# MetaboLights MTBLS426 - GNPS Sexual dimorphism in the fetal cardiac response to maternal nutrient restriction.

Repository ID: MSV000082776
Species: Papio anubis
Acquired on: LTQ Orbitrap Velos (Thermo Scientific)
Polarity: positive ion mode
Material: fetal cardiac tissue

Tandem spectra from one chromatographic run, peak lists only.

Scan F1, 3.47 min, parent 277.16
strong (>30%): 277.163
medium (5-30%): 202.886
weak (<5%): 96.056 104.024 128.866

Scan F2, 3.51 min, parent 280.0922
strong (>30%): 206.042 220.961 262.162
medium (5-30%): 107.099 128.938 144.938 149.003 149.893 205.151 235.978 244.172 245.164

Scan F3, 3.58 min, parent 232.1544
strong (>30%): 173.074
medium (5-30%): 85.057
weak (<5%): 160.153

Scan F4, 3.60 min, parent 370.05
strong (>30%): 157.981 235.094 272.224
medium (5-30%): 109.047 203.222 217.065 236.031 241.061 243.223 244.264 250.201 288.246 338.077 352.294

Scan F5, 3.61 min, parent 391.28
strong (>30%): 124.937 149.023 290.086 374.023
medium (5-30%): 256.980
weak (<5%): 97.856 100.089 110.066 138.956 167.033 180.062 203.120 370.344

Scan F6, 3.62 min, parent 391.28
strong (>30%): 149.024 279.097 374.047
medium (5-30%): 71.092 113.134 167.060 259.870 261.168 373.292
weak (<5%): 224.137 331.049 359.077 382.834 383.461

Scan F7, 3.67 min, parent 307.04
strong (>30%): 164.074 175.122 289.076
medium (5-30%): 119.047 141.153 143.085 159.165 175.796 225.080 231.031 233.193 264.741 271.296 289.821

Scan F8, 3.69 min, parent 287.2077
strong (>30%): 287.208
medium (5-30%): 155.118 255.182
weak (<5%): 113.071 116.071 172.145 187.144 270.182

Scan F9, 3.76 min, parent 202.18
strong (>30%): 102.078
medium (5-30%): 62.026 146.078
weak (<5%): 112.031 141.156 142.006 156.056 170.128 174.092 184.160

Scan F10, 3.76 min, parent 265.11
strong (>30%): 122.071
medium (5-30%): 144.048 265.112

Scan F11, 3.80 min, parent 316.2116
strong (>30%): 116.038 123.044
medium (5-30%): 198.220 241.140 263.200 284.196 298.206 299.306
weak (<5%): 76.082 130.060 175.036 219.190 227.067 256.199

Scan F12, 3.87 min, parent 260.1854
strong (>30%): 201.112 260.186
weak (<5%): 99.080 144.102

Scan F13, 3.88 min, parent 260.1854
strong (>30%): 201.100
medium (5-30%): 84.972 228.131 242.212 243.223
weak (<5%): 200.156 202.056 225.119

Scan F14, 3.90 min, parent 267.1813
strong (>30%): 135.980 209.249 249.152
medium (5-30%): 122.107 151.150 153.172 155.103 161.143 223.219 231.223 235.111 239.200 240.170 250.104

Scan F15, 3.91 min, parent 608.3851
strong (>30%): 133.086
medium (5-30%): 177.112 184.073
weak (<5%): 118.027 122.848 216.251 278.830 350.090 362.383 493.557 496.286 537.593

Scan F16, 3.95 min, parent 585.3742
strong (>30%): 184.119 284.209 385.345 485.445
medium (5-30%): 202.053 302.248 402.346 467.509 576.426
weak (<5%): 166.152 285.151 567.419 577.167

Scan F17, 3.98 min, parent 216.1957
strong (>30%): 84.057 141.091 147.064 185.130
medium (5-30%): 116.066 199.203
weak (<5%): 86.044 110.104 145.115 198.246

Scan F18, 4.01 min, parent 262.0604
strong (>30%): 244.035
medium (5-30%): 122.987 127.010 131.056 163.793 174.935 227.052 235.183 245.130
weak (<5%): 109.118 201.073 202.226 220.156 230.185

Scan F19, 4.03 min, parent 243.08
strong (>30%): 224.095 225.089 226.065
medium (5-30%): 197.148 198.023 207.153 208.058 211.108
weak (<5%): 128.117 141.092 168.120 179.105 180.102 185.172

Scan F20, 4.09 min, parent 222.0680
strong (>30%): 179.000 194.042
medium (5-30%): 67.072 124.970 204.051 205.056
weak (<5%): 177.018 180.028

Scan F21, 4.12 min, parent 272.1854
strong (>30%): 123.035 140.079 254.171
medium (5-30%): 58.062 84.089 133.081 255.225
weak (<5%): 81.043 115.057 171.207 216.155 228.102 240.157 264.261

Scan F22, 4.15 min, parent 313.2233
strong (>30%): 201.157
medium (5-30%): 169.122 171.149 199.162 238.209 295.265
weak (<5%): 237.272 268.212 281.247 296.348

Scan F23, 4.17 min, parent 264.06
strong (>30%): 245.970 247.171
medium (5-30%): 107.067 188.180 219.155 221.164 223.129 229.161 244.025 244.997
weak (<5%): 136.953 186.944 193.088 205.145

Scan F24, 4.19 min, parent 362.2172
strong (>30%): 262.147 344.311
medium (5-30%): 184.121 204.104 221.847 244.156 288.177 298.215 302.140
weak (<5%): 226.284 251.864 263.106 299.168 316.382

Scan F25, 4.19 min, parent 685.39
strong (>30%): 202.107 284.186 485.287 685.390
medium (5-30%): 93.873 123.117 166.160 228.124 270.100 285.181 367.257 402.210 565.357
weak (<5%): 159.177

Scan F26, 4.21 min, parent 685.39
strong (>30%): 284.131 485.408 585.538
medium (5-30%): 202.145 402.301 430.135 563.492 567.405 568.997 653.474 667.509 668.656 674.078
weak (<5%): 296.264

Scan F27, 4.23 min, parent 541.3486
strong (>30%): 341.280 523.412 532.709
medium (5-30%): 140.083 202.132 284.260 297.178 301.751 350.033 367.315 388.070 503.858 520.284 524.424

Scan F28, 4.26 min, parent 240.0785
strong (>30%): 223.010
medium (5-30%): 205.023 222.020
weak (<5%): 194.999

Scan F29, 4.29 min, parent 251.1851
strong (>30%): 117.091 233.084
medium (5-30%): 152.026 175.132 178.042 193.082 204.058 215.118 222.068 234.068 241.987 251.188
weak (<5%): 120.081 216.126

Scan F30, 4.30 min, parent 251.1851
strong (>30%): 117.021 175.089 233.148
medium (5-30%): 59.019 135.030 193.124
weak (<5%): 101.049 115.113 209.246

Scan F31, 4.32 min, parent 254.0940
strong (>30%): 195.022 236.083
medium (5-30%): 176.983 179.124 180.118 205.102 218.069 219.254 222.245 223.083 237.071
weak (<5%): 111.031 195.961 208.119

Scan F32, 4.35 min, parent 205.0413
strong (>30%): 145.035 177.082 187.173
medium (5-30%): 85.065 143.136 164.013 169.189 173.093 177.917
weak (<5%): 118.090 141.040 159.002 163.115 181.930

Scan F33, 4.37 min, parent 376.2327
strong (>30%): 276.231 344.226 358.132 359.260
medium (5-30%): 277.175 287.283 295.365 313.284 316.168 318.298 320.259 332.330 340.912 348.269

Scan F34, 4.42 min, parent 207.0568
strong (>30%): 138.906 179.028 189.037
medium (5-30%): 125.076 141.064 177.024
weak (<5%): 67.051 95.074 133.009 137.050 151.070 163.127 165.061 165.958

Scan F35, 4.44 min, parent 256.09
strong (>30%): 196.090 238.099
medium (5-30%): 195.146 197.048 198.098 199.204 213.234 225.089 239.159
weak (<5%): 89.052 153.892 168.054 212.156 224.260

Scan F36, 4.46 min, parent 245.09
strong (>30%): 182.063 210.057
medium (5-30%): 127.012 128.016 140.992 141.995 181.059 184.042 192.047 228.068
weak (<5%): 166.031 168.046 185.071 209.056

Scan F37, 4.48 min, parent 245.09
strong (>30%): 210.092 228.084
medium (5-30%): 209.118 227.223
weak (<5%): 159.117 182.124 185.012 199.010 203.186 212.976

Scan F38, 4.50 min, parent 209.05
strong (>30%): 181.100 191.152
medium (5-30%): 95.043 107.111 109.092 121.141 137.921 141.012 149.157 151.135 165.118 167.163 179.135 192.104

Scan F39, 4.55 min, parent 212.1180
strong (>30%): 180.066 194.116
medium (5-30%): 59.089 94.070 119.095 123.062 127.065 142.176 148.177 151.985 166.185 169.200 195.203
weak (<5%): 170.099

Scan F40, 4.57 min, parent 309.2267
strong (>30%): 117.004 175.053 193.141 233.139
medium (5-30%): 59.078 101.120 251.248 291.197
weak (<5%): 99.084 115.029 263.193

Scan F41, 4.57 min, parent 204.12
strong (>30%): 204.123
medium (5-30%): 145.049
weak (<5%): 144.102 170.073 172.143 177.046 187.031 187.144

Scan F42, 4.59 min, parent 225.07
strong (>30%): 135.042 150.065 165.028 166.958 179.044 193.083 207.038
medium (5-30%): 125.016 142.078 143.008 181.022 183.038 197.054 207.138

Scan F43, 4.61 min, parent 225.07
strong (>30%): 179.054 207.088
medium (5-30%): 165.114 197.196
weak (<5%): 85.110 125.045 137.020 147.119 151.186 167.184 192.928

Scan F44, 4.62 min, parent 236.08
strong (>30%): 236.084
medium (5-30%): 218.073
weak (<5%): 125.128 152.026 158.886 168.995 194.073 205.041 207.957 218.044 227.049

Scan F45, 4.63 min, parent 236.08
strong (>30%): 159.090 206.997 208.123 218.168 219.131
medium (5-30%): 123.134 130.909 176.043 192.180 193.105 194.170 195.042 202.995 204.030

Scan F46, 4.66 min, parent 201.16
strong (>30%): 160.015 165.188 183.229
medium (5-30%): 114.922 116.078 117.114 118.028 126.994 130.108 141.102 151.032 173.137 178.171 184.124

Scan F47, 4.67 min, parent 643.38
strong (>30%): 643.380
medium (5-30%): 184.170 260.112 342.190 385.269 543.288
weak (<5%): 91.928 118.154 167.053 243.789 302.194 337.186 621.623 624.526

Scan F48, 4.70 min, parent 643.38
strong (>30%): 184.138 260.068 342.205
medium (5-30%): 166.113 302.222 385.380 416.025 467.449 503.348 543.440 585.358 599.264 625.309 626.036

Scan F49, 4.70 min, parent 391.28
strong (>30%): 149.023
medium (5-30%): 124.937 354.038 374.022
weak (<5%): 93.007 136.952 246.979

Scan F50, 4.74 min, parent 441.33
strong (>30%): 184.137 341.285
medium (5-30%): 102.009 140.059 238.154 258.257 269.280 287.306 301.311 302.249 380.427 423.333
weak (<5%): 123.117 342.211

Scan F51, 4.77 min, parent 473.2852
strong (>30%): 373.215
medium (5-30%): 184.160 302.308 333.219 374.267 417.328 426.341 455.356 456.272
weak (<5%): 102.037 125.133 427.301 441.354 465.139

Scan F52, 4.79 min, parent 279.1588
strong (>30%): 205.029 261.256
medium (5-30%): 87.064 101.045 109.124 133.054 135.087 149.130 151.031 185.138 203.256 221.239 247.003 251.267

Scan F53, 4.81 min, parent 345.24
strong (>30%): 201.174 202.123 203.124
medium (5-30%): 116.071 185.088 199.220 200.107 327.262
weak (<5%): 118.044 272.097 287.282 309.269 313.189 317.343

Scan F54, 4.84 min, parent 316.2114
strong (>30%): 102.066 216.109
medium (5-30%): 123.074 176.151 184.149
weak (<5%): 216.898 255.248 260.146

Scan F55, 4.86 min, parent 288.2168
strong (>30%): 288.217
medium (5-30%): 184.018 229.143
weak (<5%): 127.112 144.102 160.977 185.018 212.024 227.200

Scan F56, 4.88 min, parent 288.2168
strong (>30%): 229.154 270.125
medium (5-30%): 85.029 156.063 210.895 230.216 244.070 253.116 271.095
weak (<5%): 157.081 169.043 204.086 256.103 258.171

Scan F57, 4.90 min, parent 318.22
strong (>30%): 102.094 216.110 217.153 218.131 300.265 301.199
medium (5-30%): 103.142 125.096 178.149 201.033 219.041 229.257 260.260 283.163

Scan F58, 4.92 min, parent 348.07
strong (>30%): 136.045
medium (5-30%): 184.134 236.130 316.322 330.248
weak (<5%): 289.062 303.303 307.212 315.283

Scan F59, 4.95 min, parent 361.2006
strong (>30%): 325.240 343.235 344.162
medium (5-30%): 163.135 257.166 263.240 267.239 283.174 297.284 301.235 307.285 313.234 315.237 329.202

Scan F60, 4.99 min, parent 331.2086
strong (>30%): 185.057
medium (5-30%): 187.064 198.192 199.095 216.186 231.210 253.130 256.227 298.709 299.314 313.111 314.220
weak (<5%): 254.996 271.279

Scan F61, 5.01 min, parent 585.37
strong (>30%): 284.219 385.315 485.528
medium (5-30%): 184.094 402.298 467.692
weak (<5%): 285.197 482.532 527.472 533.378 551.406 553.397 567.560 568.377

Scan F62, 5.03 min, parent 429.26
strong (>30%): 258.204 279.159 382.342 411.282
medium (5-30%): 125.038 132.976 140.130 318.989 341.078 383.452
weak (<5%): 107.100 119.067 259.261 412.440

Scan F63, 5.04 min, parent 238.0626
strong (>30%): 220.052 238.063
medium (5-30%): 125.015 151.031 165.047 177.047 179.062 192.057 193.041 203.026 207.057 220.089 221.036
weak (<5%): 202.042

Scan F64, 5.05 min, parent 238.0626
strong (>30%): 193.103 220.130 221.146
medium (5-30%): 157.167 165.152 177.175 178.186 192.198 222.092
weak (<5%): 115.073 154.122 179.174 195.180 205.824

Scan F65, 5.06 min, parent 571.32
strong (>30%): 123.117 202.107 371.217
medium (5-30%): 324.217 571.321
weak (<5%): 145.051 162.076 168.138 228.123 284.185 331.184 397.231 402.212 524.322

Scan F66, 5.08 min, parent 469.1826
strong (>30%): 469.183
medium (5-30%): 133.065 319.115
weak (<5%): 95.855 147.068 168.102 292.984 312.297 319.368 320.120

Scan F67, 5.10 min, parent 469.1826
strong (>30%): 319.176 451.219 452.250 460.054
medium (5-30%): 168.173 309.178 320.139 369.330 391.262 393.095 409.125 424.512 433.280 450.186

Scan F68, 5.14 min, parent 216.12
strong (>30%): 100.116 156.136
medium (5-30%): 84.084 118.088 138.177 185.214
weak (<5%): 93.112 112.060 155.157 159.135

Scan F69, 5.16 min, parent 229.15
strong (>30%): 115.030 194.237 211.124 212.190
medium (5-30%): 81.031 127.140 140.002 145.117 151.005 155.049 169.115 186.172 188.101 224.116

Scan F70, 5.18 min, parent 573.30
strong (>30%): 202.090
medium (5-30%): 144.991 284.187 372.374 373.262 402.357 526.473
weak (<5%): 203.186 228.167 333.392 374.276 455.446 555.221 556.302

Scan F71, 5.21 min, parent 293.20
strong (>30%): 101.060 261.079
medium (5-30%): 124.087 188.007 189.015 199.040 233.083 265.087 275.070
weak (<5%): 121.028 149.023 200.048 262.083 275.199

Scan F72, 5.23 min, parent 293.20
strong (>30%): 100.981
medium (5-30%): 159.051 217.149 233.149 261.161 275.173
weak (<5%): 117.027 175.151 189.084 247.226 249.219 250.091 257.275 276.234

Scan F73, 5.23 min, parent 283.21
strong (>30%): 199.144 283.213
medium (5-30%): 130.086 195.063
weak (<5%): 189.125 241.098

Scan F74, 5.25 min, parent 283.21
strong (>30%): 199.079 265.121
medium (5-30%): 122.986 132.993 195.099 223.104 237.259 239.144 241.171 247.208 251.200 254.179 255.159 266.138

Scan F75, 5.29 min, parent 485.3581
strong (>30%): 184.140 302.273
medium (5-30%): 102.039 303.296 385.144 424.382 467.564
weak (<5%): 185.153 425.340 466.878 468.515

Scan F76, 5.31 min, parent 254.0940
strong (>30%): 236.118 237.053
medium (5-30%): 152.065 166.143 197.831 205.020 207.032 208.224 218.103 219.254 222.227 223.199 225.036 226.180

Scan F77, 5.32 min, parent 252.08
strong (>30%): 217.041 235.052 252.079
medium (5-30%): 171.080 189.047 207.057 216.058 220.052
weak (<5%): 114.066 185.083 191.062 192.057 193.041 234.069

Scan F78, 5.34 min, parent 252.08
strong (>30%): 216.109 234.099 235.050
medium (5-30%): 191.155 207.071 217.115 220.158 224.094
weak (<5%): 138.176 167.170 178.002 192.162 195.851 236.120

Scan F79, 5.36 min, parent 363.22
strong (>30%): 309.303 327.352 331.183 345.160
medium (5-30%): 251.123 253.245 263.285 267.168 274.198 281.163 288.209 302.131 307.236 346.166

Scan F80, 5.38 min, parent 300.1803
strong (>30%): 168.096
medium (5-30%): 123.072 268.227 282.189
weak (<5%): 86.099 112.048 168.965 283.061

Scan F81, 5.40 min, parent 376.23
strong (>30%): 116.006 359.255
medium (5-30%): 84.068 97.115 120.999 123.133 234.289 313.211 314.231 316.293 318.187 320.241 345.290 358.221

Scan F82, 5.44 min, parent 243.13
strong (>30%): 128.089 211.096
medium (5-30%): 103.035 168.123 215.168 225.209
weak (<5%): 113.930 125.145 141.152 183.137 185.172 199.250 201.158 209.140

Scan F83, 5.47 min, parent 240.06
strong (>30%): 195.119 222.192 223.047
medium (5-30%): 179.181 180.022 194.225 205.112
weak (<5%): 112.014 135.977 154.130 167.125 185.062 212.235 221.121

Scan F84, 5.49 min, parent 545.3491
strong (>30%): 443.278 455.013 485.187 487.446 511.918 513.485 527.440 528.429
medium (5-30%): 330.001 371.324 386.109 429.050 457.350 521.163

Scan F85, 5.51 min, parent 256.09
strong (>30%): 141.089 225.157 238.141 239.085
medium (5-30%): 84.070 159.172 163.132 169.137 187.199 220.145 221.134 224.196 227.191 239.873

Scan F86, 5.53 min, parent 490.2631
strong (>30%): 216.113 276.193
medium (5-30%): 159.041 244.192 258.217 358.294 458.391 472.384 473.402 474.503
weak (<5%): 298.276 416.392 430.310 445.340

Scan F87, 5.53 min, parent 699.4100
strong (>30%): 202.107 216.123 699.406
medium (5-30%): 284.186 298.201 416.228 485.286
weak (<5%): 123.117 228.123 402.213 499.300 567.363 581.380 599.384

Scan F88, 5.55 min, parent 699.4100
strong (>30%): 202.025 485.343 581.569 599.465
medium (5-30%): 216.103 284.279 298.190 402.280 416.305 499.442 567.441 600.482 681.624
weak (<5%): 524.531

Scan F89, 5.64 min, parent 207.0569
strong (>30%): 125.058 179.109
medium (5-30%): 137.000 163.064 165.168 189.171
weak (<5%): 87.079 123.126 138.921 151.156 166.011 169.180 178.111

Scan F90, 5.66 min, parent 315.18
strong (>30%): 283.127 297.141
medium (5-30%): 212.178 216.185 227.122 255.175 265.227 267.157 271.203 279.144 282.289 284.081 298.257
weak (<5%): 256.178

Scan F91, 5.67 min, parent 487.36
strong (>30%): 487.364
medium (5-30%): 102.091 184.170 185.173 186.176 387.276
weak (<5%): 103.094 123.117 198.148 202.108 302.195 303.199 304.201 386.269
